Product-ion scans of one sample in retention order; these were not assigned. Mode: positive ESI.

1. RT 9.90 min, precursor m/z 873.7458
* 226.9492 / 4
* 252.8722 / 3
* 294.9414 / 3
* 366.3345 / 38
* 367.3384 / 16
* 368.3346 / 5
* 448.3375 / 100
* 449.3420 / 23
* 450.3464 / 12
* 450.3885 / 3
* 871.5444 / 3

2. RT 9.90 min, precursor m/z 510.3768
* 181.0900 / 14
* 188.0552 / 13
* 211.0556 / 13
* 226.9583 / 13
* 232.1327 / 17
* 256.2687 / 18
* 257.2471 / 29
* 309.1571 / 16
* 342.1872 / 14
* 366.3348 / 15
* 373.2122 / 14
* 373.7200 / 17
* 378.9052 / 15
* 395.2170 / 13
* 414.2592 / 16
* 434.3838 / 13
* 453.7978 / 17
* 461.2650 / 13
* 489.3492 / 13
* 499.3679 / 13
* 499.8552 / 28
* 507.3289 / 33
* 507.4269 / 13
* 507.5043 / 13
* 507.7824 / 13
* 507.8149 / 15
* 507.8625 / 15
* 508.5455 / 100

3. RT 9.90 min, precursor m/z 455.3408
* 105.0743 / 53
* 142.9383 / 39
* 162.1013 / 42
* 184.8871 / 58
* 195.0656 / 49
* 203.1421 / 38
* 231.0756 / 50
* 275.1226 / 52
* 289.0949 / 51
* 315.1384 / 36
* 324.2232 / 63
* 359.2307 / 48
* 365.2043 / 39
* 366.3297 / 70
* 374.3377 / 28
* 379.2718 / 42
* 387.2452 / 36
* 387.2883 / 42
* 413.2687 / 47
* 426.3737 / 44
* 433.2314 / 40
* 452.3415 / 33
* 453.3262 / 100

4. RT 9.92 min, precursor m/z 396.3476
* 91.0517 / 45
* 130.0909 / 49
* 139.0034 / 44
* 150.1315 / 38
* 151.1477 / 39
* 173.1279 / 38
* 176.9672 / 40
* 180.0038 / 40
* 190.0853 / 33
* 194.0406 / 33
* 203.1756 / 35
* 215.1809 / 36
* 236.9924 / 34
* 243.2081 / 37
* 244.2179 / 34
* 262.2589 / 42
* 272.0766 / 33
* 292.0356 / 39
* 313.2818 / 33
* 329.2424 / 100
* 330.9152 / 33
* 331.1143 / 34
* 352.3596 / 44
* 353.3466 / 34
* 355.2272 / 42
* 394.2101 / 59
* 394.2906 / 53
* 394.3250 / 44

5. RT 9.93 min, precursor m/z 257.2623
* 103.0749 / 5
* 107.0829 / 7
* 111.1137 / 6
* 117.0913 / 9
* 121.1514 / 7
* 141.9616 / 8
* 147.0890 / 7
* 149.1333 / 8
* 173.1489 / 8
* 179.0251 / 8
* 181.0761 / 7
* 182.0631 / 8
* 191.1790 / 10
* 199.9459 / 8
* 203.0990 / 9
* 209.2114 / 9
* 210.1568 / 7
* 210.1856 / 10
* 215.9260 / 6
* 217.1150 / 7
* 229.2149 / 100
* 230.2138 / 27
* 231.2172 / 6
* 247.2232 / 11
* 247.2568 / 7
* 250.9761 / 7

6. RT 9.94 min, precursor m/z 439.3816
* 90.9720 / 12
* 135.0845 / 12
* 137.1287 / 13
* 149.0961 / 11
* 150.0936 / 15
* 158.1068 / 11
* 159.1130 / 12
* 161.1293 / 20
* 187.9837 / 13
* 191.1433 / 14
* 235.1714 / 12
* 238.9072 / 11
* 243.2177 / 11
* 245.2548 / 15
* 255.0220 / 14
* 275.9842 / 13
* 281.1162 / 14
* 294.2369 / 12
* 302.2176 / 12
* 304.8890 / 12
* 306.2934 / 12
* 306.8916 / 15
* 353.3018 / 12
* 399.2343 / 12
* 400.2530 / 13
* 408.9402 / 11
* 422.3483 / 17
* 437.2351 / 100

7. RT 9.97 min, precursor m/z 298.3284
* 133.0798 / 83
* 137.0606 / 87
* 150.1319 / 89
* 207.0527 / 92
* 212.1065 / 87
* 219.0967 / 74
* 223.2049 / 100
* 230.1568 / 92

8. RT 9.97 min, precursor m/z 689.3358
* 134.1012 / 14
* 137.0582 / 13
* 227.1305 / 13
* 263.1725 / 11
* 416.2911 / 11
* 421.2324 / 18
* 487.2095 / 17
* 488.3282 / 11
* 497.2281 / 15
* 518.1953 / 12
* 521.2866 / 14
* 543.2748 / 14
* 544.2724 / 12
* 549.2824 / 100
* 550.2841 / 41
* 551.2864 / 15
* 571.2664 / 31
* 572.2773 / 15
* 584.2605 / 18
* 587.1535 / 11
* 587.2551 / 15
* 588.2610 / 14
* 593.4253 / 11
* 616.2559 / 16
* 627.2662 / 12
* 644.2531 / 14
* 645.3065 / 11
* 687.4868 / 18

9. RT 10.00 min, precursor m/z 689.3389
* 190.1216 / 12
* 209.0077 / 14
* 226.9504 / 12
* 228.1834 / 13
* 314.1183 / 14
* 322.1552 / 13
* 418.8658 / 13
* 442.2205 / 12
* 483.4062 / 13
* 489.4066 / 14
* 493.2271 / 13
* 498.2323 / 20
* 499.2213 / 12
* 503.2493 / 14
* 521.2861 / 15
* 543.2716 / 18
* 549.2867 / 100
* 550.2908 / 60
* 551.2862 / 26
* 560.2308 / 12
* 571.2687 / 26
* 588.2833 / 20
* 590.3218 / 12
* 599.2595 / 18
* 600.2629 / 17
* 616.2673 / 34
* 647.3792 / 12
* 687.4968 / 42

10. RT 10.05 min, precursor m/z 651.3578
* 226.9381 / 8
* 408.2297 / 8
* 421.2329 / 8
* 422.2494 / 10
* 458.2445 / 8
* 473.2331 / 10
* 476.2222 / 10
* 500.2120 / 8
* 503.2415 / 10
* 504.2422 / 10
* 513.2233 / 13
* 515.2401 / 7
* 531.2302 / 8
* 549.2764 / 11
* 550.2778 / 12
* 559.2673 / 100
* 560.2699 / 28
* 561.2880 / 11
* 562.2772 / 7
* 573.2788 / 8
* 578.2881 / 8
* 579.2867 / 21
* 580.3138 / 12
* 587.2687 / 25
* 588.2642 / 16
* 605.2717 / 10
* 633.3034 / 10
* 634.3124 / 13

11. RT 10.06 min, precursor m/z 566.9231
* 97.0953 / 6
* 105.0660 / 6
* 111.0796 / 10
* 134.0964 / 5
* 135.1173 / 6
* 149.1307 / 10
* 158.9612 / 20
* 163.1476 / 9
* 185.1891 / 6
* 186.1546 / 6
* 200.0953 / 5
* 214.1838 / 6
* 219.2071 / 23
* 220.2122 / 10
* 226.9487 / 25
* 237.2185 / 28
* 238.2225 / 8
* 242.9136 / 7
* 283.2617 / 100
* 284.2668 / 26
* 285.2516 / 6
* 294.9364 / 17
* 299.0397 / 6
* 347.1973 / 7
* 362.9234 / 12
* 461.2386 / 6
* 563.8395 / 7
* 565.4049 / 12

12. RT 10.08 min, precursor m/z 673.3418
* 265.9630 / 16
* 499.2127 / 26
* 508.2008 / 15
* 521.1795 / 17
* 537.2197 / 39
* 538.2169 / 32
* 539.2046 / 14
* 540.2017 / 14
* 554.2339 / 14
* 555.2324 / 20
* 559.2648 / 15
* 561.2864 / 18
* 571.2277 / 16
* 572.2660 / 15
* 581.2394 / 13
* 583.2668 / 25
* 584.2669 / 22
* 599.2614 / 100
* 600.2669 / 98
* 601.2716 / 69
* 602.2804 / 20
* 609.2486 / 44
* 627.2565 / 64
* 628.2571 / 60
* 629.2502 / 17
* 655.2898 / 68
* 656.2904 / 25
* 671.5066 / 33

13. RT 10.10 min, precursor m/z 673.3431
* 482.2107 / 8
* 483.2198 / 10
* 500.2174 / 13
* 521.1954 / 8
* 526.1980 / 13
* 536.2131 / 8
* 537.2273 / 21
* 538.2300 / 10
* 539.2057 / 13
* 554.2214 / 8
* 555.2440 / 8
* 561.2875 / 7
* 571.2292 / 7
* 583.2681 / 32
* 584.2726 / 14
* 599.2631 / 100
* 600.2665 / 53
* 601.2747 / 31
* 602.2786 / 9
* 609.2485 / 14
* 627.2596 / 56
* 628.2616 / 21
* 629.2621 / 9
* 629.3177 / 18
* 633.3141 / 9
* 655.2878 / 30
* 656.2948 / 16
* 671.5151 / 9

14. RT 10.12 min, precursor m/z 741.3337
* 155.1061 / 9
* 159.1175 / 10
* 199.0667 / 11
* 226.9542 / 18
* 247.1294 / 10
* 265.9622 / 11
* 268.9710 / 9
* 332.9579 / 8
* 380.0609 / 9
* 449.2814 / 8
* 499.2083 / 8
* 501.2961 / 8
* 599.2638 / 22
* 600.2648 / 34
* 621.2429 / 42
* 622.2545 / 28
* 623.2515 / 10
* 627.2576 / 20
* 628.2568 / 13
* 633.3280 / 10
* 651.2449 / 12
* 655.2809 / 9
* 659.1968 / 8
* 673.3022 / 100
* 674.3015 / 55
* 675.3018 / 36
* 695.2792 / 49
* 696.2864 / 12

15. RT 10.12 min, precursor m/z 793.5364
* 147.1209 / 23
* 158.9637 / 20
* 177.1559 / 21
* 184.1159 / 21
* 197.0779 / 18
* 243.0818 / 25
* 281.1906 / 17
* 282.8250 / 18
* 308.2238 / 18
* 388.9591 / 23
* 389.2496 / 19
* 425.1708 / 19
* 452.8787 / 21
* 467.2477 / 18
* 491.2597 / 100
* 511.3187 / 18
* 523.2736 / 22
* 528.2251 / 23
* 543.2947 / 40
* 561.3011 / 18
* 589.4327 / 18
* 609.3764 / 22
* 660.8126 / 31
* 693.4202 / 34
* 720.3776 / 19
* 727.3979 / 23
* 790.4609 / 29
* 791.4857 / 36

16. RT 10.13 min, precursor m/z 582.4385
* 147.1088 / 79
* 155.0367 / 85
* 157.1803 / 53
* 189.1596 / 53
* 198.0262 / 60
* 205.1614 / 56
* 226.9509 / 57
* 279.1319 / 82
* 293.9137 / 64
* 306.2527 / 56
* 309.3534 / 79
* 336.2929 / 64
* 355.1873 / 74
* 366.3427 / 57
* 376.3027 / 62
* 413.2920 / 58
* 415.2243 / 64
* 443.6671 / 89
* 449.3362 / 54
* 512.7959 / 61
* 514.8876 / 61
* 517.2313 / 67
* 544.4866 / 65
* 551.3163 / 64
* 573.7949 / 62
* 577.7397 / 67
* 579.3569 / 100
* 580.3577 / 56

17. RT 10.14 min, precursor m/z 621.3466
* 146.1137 / 5
* 254.2458 / 6
* 268.2637 / 14
* 446.2083 / 4
* 447.2139 / 8
* 459.2165 / 7
* 460.2258 / 20
* 461.2280 / 15
* 462.2387 / 5
* 473.2350 / 7
* 474.2363 / 10
* 487.2434 / 6
* 492.2476 / 6
* 505.2331 / 7
* 521.2769 / 5
* 533.2549 / 8
* 534.2560 / 6
* 561.2859 / 100
* 562.2845 / 36
* 563.2891 / 10
* 565.2946 / 4
* 575.2668 / 9
* 593.2751 / 12
* 594.2777 / 6
* 618.4698 / 5
* 619.3543 / 5
* 619.3950 / 6
* 619.4383 / 8

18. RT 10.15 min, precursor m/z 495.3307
* 126.8811 / 23
* 150.0248 / 30
* 197.1366 / 28
* 207.9561 / 28
* 219.1677 / 27
* 226.9508 / 100
* 238.2159 / 33
* 242.2849 / 27
* 288.9159 / 23
* 294.9246 / 27
* 327.2698 / 30
* 343.1639 / 32
* 362.9252 / 56
* 363.2040 / 34
* 413.2672 / 25
* 414.2678 / 23
* 435.3223 / 24
* 445.3667 / 23
* 451.3045 / 23
* 457.2859 / 28
* 489.8166 / 23
* 493.3285 / 18

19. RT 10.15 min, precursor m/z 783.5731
* 185.0415 / 6
* 301.0863 / 9
* 315.1049 / 8
* 329.1187 / 9
* 343.1381 / 7
* 391.2864 / 7
* 393.2973 / 100
* 394.3003 / 35
* 401.1415 / 8
* 413.2114 / 16
* 413.2647 / 70
* 414.2705 / 24
* 415.1557 / 8
* 415.2670 / 6
* 461.3723 / 6
* 485.2389 / 7
* 489.3873 / 8
* 497.3087 / 16
* 499.2570 / 6
* 569.3294 / 35
* 570.3307 / 7
* 598.3477 / 6
* 611.3827 / 7
* 625.3992 / 20
* 640.4053 / 7
* 667.4348 / 6
* 765.5199 / 17
* 779.5233 / 7

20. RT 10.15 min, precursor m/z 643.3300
* 173.0827 / 45
* 180.0739 / 38
* 249.0951 / 39
* 255.1946 / 44
* 263.1567 / 39
* 265.1072 / 41
* 265.9634 / 41
* 266.0511 / 54
* 271.0867 / 38
* 277.1470 / 40
* 285.1450 / 42
* 290.2504 / 39
* 325.2745 / 39
* 347.2278 / 41
* 349.0847 / 43
* 368.7849 / 43
* 374.1784 / 41
* 376.1174 / 44
* 435.2102 / 41
* 469.2073 / 48
* 507.1373 / 38
* 539.2489 / 38
* 547.2861 / 57
* 566.7702 / 43
* 575.2739 / 42
* 579.8849 / 46
* 640.4130 / 100
* 641.3535 / 51

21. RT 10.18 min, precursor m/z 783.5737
* 185.0424 / 7
* 281.1739 / 11
* 301.0835 / 10
* 301.1401 / 11
* 315.1047 / 14
* 371.1590 / 8
* 373.1111 / 13
* 393.2962 / 100
* 394.3001 / 30
* 395.3059 / 10
* 413.2133 / 10
* 413.2653 / 58
* 414.2172 / 10
* 414.2695 / 21
* 415.2718 / 7
* 485.2365 / 9
* 489.3871 / 15
* 497.3060 / 42
* 498.3116 / 12
* 569.3273 / 49
* 570.3358 / 23
* 583.3420 / 10
* 611.3778 / 17
* 625.3904 / 16
* 639.4084 / 11
* 667.4340 / 13
* 765.5190 / 9
* 781.5067 / 7

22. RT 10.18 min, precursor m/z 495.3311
* 108.0824 / 43
* 143.0836 / 41
* 157.0979 / 48
* 158.9669 / 44
* 166.1197 / 43
* 187.9926 / 47
* 193.0639 / 46
* 222.0855 / 51
* 222.1567 / 42
* 226.9498 / 100
* 242.2838 / 73
* 271.3165 / 40
* 302.1495 / 41
* 309.0944 / 39
* 392.4289 / 50
* 393.3053 / 43
* 413.2595 / 77
* 413.2960 / 39
* 414.2720 / 98
* 415.2699 / 74
* 416.2753 / 41
* 416.4134 / 39
* 469.0133 / 41
* 475.4403 / 42
* 492.2907 / 45
* 492.5495 / 57
* 493.2210 / 50
* 493.7889 / 40

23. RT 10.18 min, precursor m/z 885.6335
* 158.9683 / 3
* 189.1268 / 2
* 302.1469 / 4
* 413.2648 / 41
* 414.2667 / 16
* 415.2764 / 3
* 494.5642 / 15
* 495.3003 / 100
* 495.5767 / 6
* 496.3037 / 40
* 497.3062 / 12
* 498.9022 / 2
* 513.3008 / 3

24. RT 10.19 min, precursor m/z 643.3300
* 170.1041 / 52
* 183.1396 / 47
* 197.1338 / 46
* 201.1022 / 57
* 207.1392 / 47
* 250.1076 / 42
* 251.1253 / 53
* 257.1094 / 88
* 268.1784 / 46
* 275.1129 / 49
* 328.2751 / 49
* 410.2629 / 47
* 487.7264 / 46
* 497.2180 / 46
* 497.2979 / 45
* 505.2610 / 48
* 510.1896 / 43
* 558.2779 / 43
* 594.2893 / 45
* 609.3616 / 45
* 611.9290 / 53
* 622.2964 / 47
* 624.4089 / 49
* 640.4239 / 100
* 640.4449 / 46
* 640.9340 / 58
* 640.9693 / 71
* 641.4541 / 72

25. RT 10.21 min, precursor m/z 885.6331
* 134.0940 / 7
* 219.0875 / 7
* 255.1017 / 7
* 265.9594 / 7
* 301.1466 / 7
* 311.7903 / 7
* 354.1556 / 8
* 359.1961 / 7
* 362.9305 / 7
* 364.8082 / 7
* 364.9488 / 8
* 408.0717 / 7
* 413.2648 / 35
* 414.2646 / 23
* 414.3111 / 8
* 454.3781 / 7
* 469.9349 / 8
* 489.0974 / 8
* 493.3731 / 9
* 494.3317 / 7
* 494.5636 / 39
* 495.2986 / 100
* 495.5713 / 19
* 496.3019 / 49
* 496.5667 / 10
* 498.9121 / 9
* 588.3541 / 9
* 883.6716 / 8

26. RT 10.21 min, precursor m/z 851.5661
* 149.0508 / 15
* 226.9500 / 12
* 259.0843 / 13
* 299.0672 / 20
* 313.1770 / 19
* 315.1132 / 17
* 329.0391 / 12
* 390.2308 / 14
* 413.2155 / 32
* 413.2675 / 68
* 414.2691 / 34
* 463.3281 / 18
* 466.5367 / 25
* 485.2261 / 14
* 497.3032 / 27
* 499.2514 / 14
* 527.2842 / 13
* 537.2985 / 40
* 549.2582 / 12
* 556.3420 / 12
* 569.3320 / 26
* 709.4467 / 18
* 710.4556 / 18
* 765.5007 / 12
* 783.5184 / 100
* 784.5287 / 29
* 785.5326 / 21
* 805.5075 / 31

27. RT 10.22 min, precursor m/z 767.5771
* 97.1050 / 10
* 127.0331 / 9
* 151.0718 / 9
* 158.9640 / 17
* 226.9491 / 31
* 341.1927 / 11
* 362.9221 / 16
* 380.3000 / 11
* 413.2658 / 19
* 414.2741 / 11
* 430.9144 / 14
* 465.2216 / 9
* 475.3169 / 10
* 491.1236 / 11
* 491.2739 / 10
* 495.2987 / 16
* 497.3046 / 34
* 498.9037 / 11
* 499.3219 / 9
* 511.2840 / 44
* 566.8875 / 11
* 634.8812 / 13
* 735.9117 / 11
* 764.4865 / 10
* 764.6296 / 10
* 765.5089 / 100
* 765.5966 / 13
* 765.6401 / 12

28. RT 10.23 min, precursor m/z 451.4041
* 135.0520 / 5
* 136.0577 / 5
* 178.1234 / 5
* 181.1163 / 5
* 263.2783 / 5
* 276.0402 / 5
* 301.1375 / 9
* 304.2867 / 5
* 307.1646 / 6
* 312.2997 / 4
* 316.1700 / 4
* 320.8551 / 5
* 371.1569 / 5
* 381.0728 / 5
* 381.3137 / 4
* 385.1710 / 6
* 413.2639 / 100
* 413.3390 / 6
* 414.2663 / 10
* 416.7651 / 4
* 442.7477 / 5
* 447.2358 / 5
* 448.2477 / 5
* 449.2355 / 4
* 449.3123 / 4

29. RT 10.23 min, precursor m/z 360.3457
* 94.0907 / 39
* 133.0794 / 30
* 134.0593 / 28
* 142.9188 / 34
* 158.1017 / 39
* 158.9608 / 100
* 226.9495 / 75
* 358.3112 / 28
* 358.4077 / 41

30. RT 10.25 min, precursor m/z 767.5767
* 158.9622 / 23
* 185.0457 / 17
* 226.9502 / 31
* 239.2467 / 14
* 243.0875 / 15
* 292.9653 / 17
* 293.1936 / 14
* 309.2385 / 21
* 360.3151 / 20
* 413.2654 / 24
* 427.2943 / 15
* 430.9101 / 29
* 434.3318 / 14
* 446.0506 / 16
* 475.3265 / 33
* 492.1175 / 15
* 495.2883 / 55
* 496.2925 / 16
* 497.3040 / 65
* 498.3069 / 18
* 498.8949 / 15
* 511.2862 / 69
* 512.2962 / 21
* 513.2816 / 15
* 520.2902 / 14
* 550.7686 / 16
* 582.4362 / 14
* 765.5096 / 100

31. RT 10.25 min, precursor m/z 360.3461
* 114.0428 / 25
* 154.9645 / 39
* 158.9623 / 99
* 217.0831 / 31
* 226.9488 / 100
* 256.1902 / 29
* 261.1099 / 32
* 266.1187 / 31
* 285.1253 / 24
* 305.1454 / 25
* 358.1560 / 33
* 358.3689 / 31

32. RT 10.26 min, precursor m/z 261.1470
* 131.0737 / 84
* 187.0982 / 100
* 200.0475 / 94
* 204.9159 / 86
* 259.1077 / 80

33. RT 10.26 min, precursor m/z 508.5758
* 97.0620 / 70
* 130.1184 / 76
* 135.0523 / 73
* 144.0754 / 62
* 144.9919 / 70
* 213.1249 / 60
* 226.9525 / 67
* 236.1311 / 71
* 256.2595 / 79
* 256.2889 / 62
* 290.9453 / 59
* 297.8364 / 75
* 340.3631 / 70
* 363.3724 / 73
* 371.1537 / 62
* 392.3526 / 59
* 403.3055 / 89
* 421.2148 / 86
* 438.2413 / 100
* 441.3049 / 83
* 442.3089 / 60
* 443.3351 / 60
* 457.3658 / 59
* 461.3841 / 68
* 465.1453 / 63
* 475.2918 / 60
* 506.3790 / 67
* 506.5537 / 75

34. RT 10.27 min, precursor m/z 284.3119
* 128.1146 / 89
* 150.8056 / 82
* 205.1040 / 65
* 215.8874 / 70
* 219.2148 / 91
* 230.8516 / 62
* 243.8832 / 80
* 254.0190 / 71
* 266.2857 / 82
* 267.2856 / 100
* 278.9884 / 65
* 282.2775 / 62

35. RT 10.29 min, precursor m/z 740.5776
* 125.1315 / 35
* 163.1455 / 34
* 173.1361 / 37
* 221.1133 / 33
* 250.0442 / 39
* 274.0435 / 36
* 312.2603 / 35
* 313.2728 / 49
* 319.1718 / 35
* 327.2502 / 50
* 400.3453 / 34
* 430.9266 / 36
* 453.2845 / 34
* 457.2236 / 44
* 545.4589 / 39
* 557.4683 / 34
* 564.4921 / 100
* 565.4927 / 38
* 565.5403 / 46
* 566.5037 / 56
* 599.6812 / 39
* 673.3008 / 54
* 674.3024 / 79
* 725.5162 / 37
* 729.4593 / 38
* 736.5104 / 38
* 737.4990 / 86
* 738.4815 / 50

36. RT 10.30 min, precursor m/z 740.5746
* 158.9620 / 11
* 168.1187 / 10
* 217.1830 / 10
* 226.9518 / 22
* 251.1943 / 10
* 252.1953 / 10
* 265.9598 / 15
* 311.2549 / 18
* 313.2714 / 20
* 320.8631 / 13
* 345.1313 / 12
* 416.2870 / 10
* 453.7468 / 10
* 466.5504 / 14
* 496.3959 / 11
* 497.2973 / 10
* 508.3609 / 10
* 545.4578 / 12
* 563.4656 / 12
* 564.4897 / 100
* 565.5026 / 39
* 566.5032 / 14
* 578.4711 / 10
* 606.5063 / 10
* 673.2997 / 32
* 673.3906 / 11
* 675.2978 / 14
* 737.5300 / 16

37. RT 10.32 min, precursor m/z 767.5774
* 158.9633 / 9
* 185.0434 / 7
* 226.9495 / 55
* 228.9509 / 7
* 252.1230 / 8
* 253.0910 / 7
* 265.9667 / 12
* 319.2364 / 7
* 362.9229 / 25
* 379.9213 / 7
* 387.2770 / 7
* 397.0912 / 7
* 430.9116 / 10
* 460.3170 / 7
* 495.2976 / 9
* 497.3097 / 9
* 498.9003 / 15
* 499.9140 / 10
* 515.2643 / 8
* 562.9245 / 7
* 566.8876 / 20
* 589.4763 / 9
* 634.8787 / 13
* 697.4959 / 8
* 702.8569 / 14
* 763.4202 / 7
* 763.5149 / 8
* 765.5117 / 100

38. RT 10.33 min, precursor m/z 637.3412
* 90.9780 / 26
* 125.1340 / 31
* 158.9634 / 63
* 159.9648 / 25
* 175.9553 / 29
* 185.1544 / 26
* 208.1226 / 26
* 221.1404 / 25
* 226.9544 / 66
* 265.9639 / 30
* 294.9329 / 24
* 362.9235 / 66
* 375.1492 / 35
* 407.2266 / 36
* 430.8325 / 25
* 430.9088 / 81
* 477.2261 / 46
* 478.2399 / 25
* 550.2504 / 53
* 562.2818 / 39
* 565.2943 / 25
* 578.2851 / 100
* 579.2892 / 41
* 580.3086 / 30
* 592.3163 / 25
* 607.2951 / 24
* 616.0076 / 35
* 634.4653 / 32

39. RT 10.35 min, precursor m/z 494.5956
* 51.9601 / 22
* 111.0155 / 22
* 151.0725 / 19
* 158.9600 / 33
* 166.0813 / 19
* 196.8740 / 17
* 226.9509 / 100
* 243.9515 / 19
* 255.1342 / 20
* 288.9263 / 29
* 319.8092 / 17
* 327.0502 / 21
* 341.3008 / 20
* 343.1787 / 17
* 360.3071 / 18
* 362.9225 / 30
* 365.3036 / 17
* 373.1358 / 17
* 397.8055 / 24
* 422.3275 / 20
* 427.8138 / 19
* 435.0691 / 21
* 451.3567 / 17
* 463.2725 / 17
* 471.7996 / 19
* 492.2893 / 22
* 492.5470 / 44
* 492.8124 / 17

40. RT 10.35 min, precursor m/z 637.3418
* 133.0891 / 24
* 158.9635 / 60
* 160.9707 / 22
* 164.0637 / 26
* 172.0957 / 20
* 198.1888 / 21
* 226.9503 / 71
* 227.9581 / 21
* 295.8791 / 21
* 321.0063 / 22
* 362.9255 / 53
* 383.2260 / 24
* 404.3263 / 23
* 430.9097 / 59
* 431.9280 / 35
* 435.2144 / 38
* 450.2334 / 26
* 451.2263 / 23
* 463.2383 / 40
* 548.5068 / 21
* 568.4441 / 23
* 578.2880 / 100
* 579.2903 / 54
* 580.2986 / 24
* 623.5071 / 21
* 634.1849 / 25
* 634.4277 / 34
* 635.4147 / 26

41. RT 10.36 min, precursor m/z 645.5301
* 158.9650 / 30
* 180.0419 / 36
* 185.0867 / 30
* 193.1110 / 28
* 213.1109 / 33
* 227.9669 / 29
* 229.0473 / 30
* 291.1021 / 34
* 404.2743 / 36
* 451.4018 / 29
* 455.3557 / 36
* 491.3066 / 37
* 507.1284 / 36
* 507.3301 / 29
* 508.0521 / 30
* 556.4127 / 30
* 559.2813 / 31
* 561.3578 / 29
* 583.4515 / 32
* 598.1092 / 31
* 611.3631 / 42
* 611.9341 / 31
* 619.2821 / 36
* 643.0421 / 32
* 643.3014 / 100
* 643.3862 / 33
* 643.4695 / 53
* 643.9105 / 29

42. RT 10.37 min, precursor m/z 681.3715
* 226.9484 / 15
* 300.1358 / 8
* 308.8935 / 9
* 362.9222 / 16
* 391.8730 / 8
* 406.9567 / 8
* 411.9980 / 9
* 493.2672 / 26
* 494.2664 / 23
* 498.7546 / 9
* 521.2885 / 14
* 564.2566 / 8
* 565.2788 / 17
* 566.2728 / 15
* 582.9080 / 8
* 584.7162 / 8
* 586.5272 / 8
* 593.3125 / 17
* 594.3201 / 100
* 595.3209 / 24
* 613.3476 / 9
* 622.3226 / 10
* 632.2563 / 12
* 635.2773 / 12
* 647.4351 / 8
* 677.4585 / 9
* 678.4630 / 11
* 679.4395 / 11

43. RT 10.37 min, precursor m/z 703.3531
* 158.9634 / 38
* 187.1448 / 18
* 226.9534 / 100
* 311.1552 / 22
* 362.8956 / 25
* 362.9234 / 32
* 403.3181 / 19
* 430.9124 / 62
* 495.8518 / 17
* 515.2459 / 19
* 530.2532 / 17
* 537.3947 / 19
* 543.2667 / 24
* 545.2593 / 19
* 588.2547 / 24
* 589.2700 / 19
* 593.2949 / 19
* 594.2964 / 19
* 598.2511 / 50
* 599.2651 / 33
* 601.2703 / 28
* 614.2565 / 25
* 615.2924 / 91
* 616.2911 / 73
* 617.2961 / 28
* 700.3895 / 24
* 701.3002 / 17
* 701.4539 / 19

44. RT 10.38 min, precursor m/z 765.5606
* 199.1761 / 41
* 219.1263 / 47
* 220.0554 / 45
* 226.9497 / 80
* 262.1631 / 40
* 263.2405 / 39
* 288.9225 / 57
* 291.1902 / 38
* 311.2675 / 56
* 385.2310 / 43
* 430.9082 / 66
* 437.3259 / 41
* 487.0803 / 48
* 495.2960 / 86
* 497.3071 / 61
* 498.3167 / 49
* 509.2768 / 61
* 510.2736 / 64
* 530.8447 / 41
* 568.0688 / 41
* 605.4568 / 41
* 609.2828 / 48
* 640.3695 / 40
* 703.3764 / 41
* 761.4766 / 59
* 762.5112 / 100
* 763.4816 / 57
* 763.5204 / 77

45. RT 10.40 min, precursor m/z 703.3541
* 123.1136 / 11
* 158.9639 / 19
* 222.9074 / 11
* 226.9489 / 74
* 291.1862 / 11
* 294.9413 / 15
* 362.9263 / 42
* 364.9337 / 11
* 392.2466 / 11
* 430.9128 / 100
* 431.9198 / 17
* 498.9003 / 40
* 515.2402 / 12
* 517.3071 / 12
* 543.2658 / 14
* 545.2798 / 13
* 566.8868 / 21
* 587.2631 / 21
* 593.3128 / 12
* 598.2504 / 24
* 599.2665 / 12
* 614.2427 / 18
* 615.2862 / 22
* 616.2960 / 36
* 643.2908 / 21
* 701.2961 / 24
* 701.3915 / 36
* 701.4763 / 30

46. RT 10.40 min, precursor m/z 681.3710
* 185.0754 / 24
* 389.8615 / 24
* 403.2174 / 24
* 457.2124 / 26
* 458.2471 / 24
* 493.2435 / 42
* 494.2646 / 50
* 501.2369 / 29
* 503.2442 / 37
* 520.2764 / 26
* 522.2926 / 37
* 538.2661 / 28
* 565.2769 / 51
* 566.2874 / 44
* 567.2932 / 38
* 575.2660 / 39
* 578.7003 / 27
* 580.2990 / 47
* 592.2804 / 32
* 593.3052 / 33
* 594.3167 / 100
* 595.3265 / 50
* 621.3049 / 33
* 635.2802 / 31
* 656.6427 / 24
* 662.7977 / 30
* 678.4849 / 42
* 679.3542 / 31

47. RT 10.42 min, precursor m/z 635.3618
* 158.9634 / 20
* 177.1208 / 10
* 226.9506 / 60
* 294.9354 / 11
* 362.9235 / 92
* 363.9266 / 13
* 430.9097 / 70
* 447.2249 / 12
* 459.2147 / 12
* 460.2160 / 23
* 461.2299 / 24
* 462.2316 / 12
* 463.2451 / 12
* 498.8977 / 32
* 516.2523 / 12
* 517.2489 / 15
* 535.2682 / 16
* 561.2822 / 100
* 562.2834 / 48
* 563.2927 / 55
* 564.2974 / 27
* 589.2808 / 15
* 591.2780 / 13
* 591.7911 / 10
* 607.2884 / 18
* 633.3588 / 12
* 633.4152 / 18
* 633.4631 / 29

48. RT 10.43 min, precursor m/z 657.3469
* 161.0535 / 56
* 184.8884 / 54
* 197.9220 / 53
* 212.1176 / 53
* 227.1977 / 64
* 253.8696 / 77
* 298.8639 / 56
* 301.7058 / 51
* 349.1243 / 51
* 391.2507 / 55
* 392.3171 / 58
* 398.7851 / 96
* 414.7971 / 56
* 454.8422 / 59
* 456.8413 / 76
* 507.1355 / 53
* 524.8328 / 56
* 543.3615 / 74
* 585.2800 / 53
* 592.8104 / 54
* 608.8929 / 60
* 613.2077 / 53
* 614.8599 / 61
* 650.8814 / 59
* 654.3032 / 53
* 654.3643 / 100
* 655.4164 / 55
* 655.4588 / 63

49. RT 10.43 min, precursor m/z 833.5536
* 158.9633 / 23
* 176.1157 / 8
* 226.9519 / 24
* 257.2454 / 8
* 263.9344 / 10
* 279.1575 / 8
* 307.1962 / 8
* 310.9261 / 9
* 313.2538 / 8
* 339.8928 / 8
* 430.1578 / 8
* 509.2706 / 8
* 509.8103 / 8
* 531.3935 / 8
* 537.2962 / 13
* 543.4357 / 8
* 553.3820 / 8
* 553.7800 / 8
* 566.8795 / 12
* 600.3871 / 8
* 634.8975 / 8
* 751.5059 / 9
* 763.4858 / 9
* 765.5119 / 100
* 766.5169 / 49
* 767.5169 / 8
* 788.5018 / 11
* 831.4946 / 11

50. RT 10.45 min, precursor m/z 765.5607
* 145.1284 / 8
* 158.9692 / 8
* 205.1979 / 8
* 209.1512 / 8
* 223.2105 / 10
* 226.9508 / 20
* 239.2327 / 8
* 241.0034 / 11
* 251.2009 / 9
* 284.9269 / 8
* 291.0504 / 10
* 291.1903 / 37
* 292.1992 / 11
* 313.2706 / 12
* 358.2124 / 8
* 404.3452 / 8
* 430.9097 / 15
* 454.9298 / 8
* 495.3058 / 8
* 497.3020 / 65
* 498.3060 / 17
* 509.2711 / 100
* 510.2766 / 37
* 535.0938 / 8
* 611.9915 / 10
* 698.4720 / 8
* 701.4313 / 9
* 711.9762 / 10

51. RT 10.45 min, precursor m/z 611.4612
* 185.0808 / 55
* 200.9577 / 54
* 226.9524 / 51
* 242.1790 / 51
* 252.8750 / 55
* 258.1194 / 67
* 259.1548 / 51
* 270.9783 / 53
* 272.1886 / 61
* 282.3225 / 56
* 308.9117 / 50
* 325.3095 / 54
* 327.2473 / 64
* 337.1320 / 55
* 345.2345 / 50
* 359.7547 / 75
* 375.9003 / 63
* 385.1505 / 56
* 443.3474 / 56
* 459.2659 / 80
* 524.6846 / 59
* 582.4167 / 53
* 596.3225 / 60
* 608.9473 / 70
* 609.0801 / 51
* 609.3477 / 100
* 609.4258 / 86
* 609.7778 / 53

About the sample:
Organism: Cyanobacteria
Instrument: maXis
Preparation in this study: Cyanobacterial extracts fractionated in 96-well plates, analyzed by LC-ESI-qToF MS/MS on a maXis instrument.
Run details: method: LC-ESI-qToF MS/MS, maXis
Dataset: Cyanobacteria
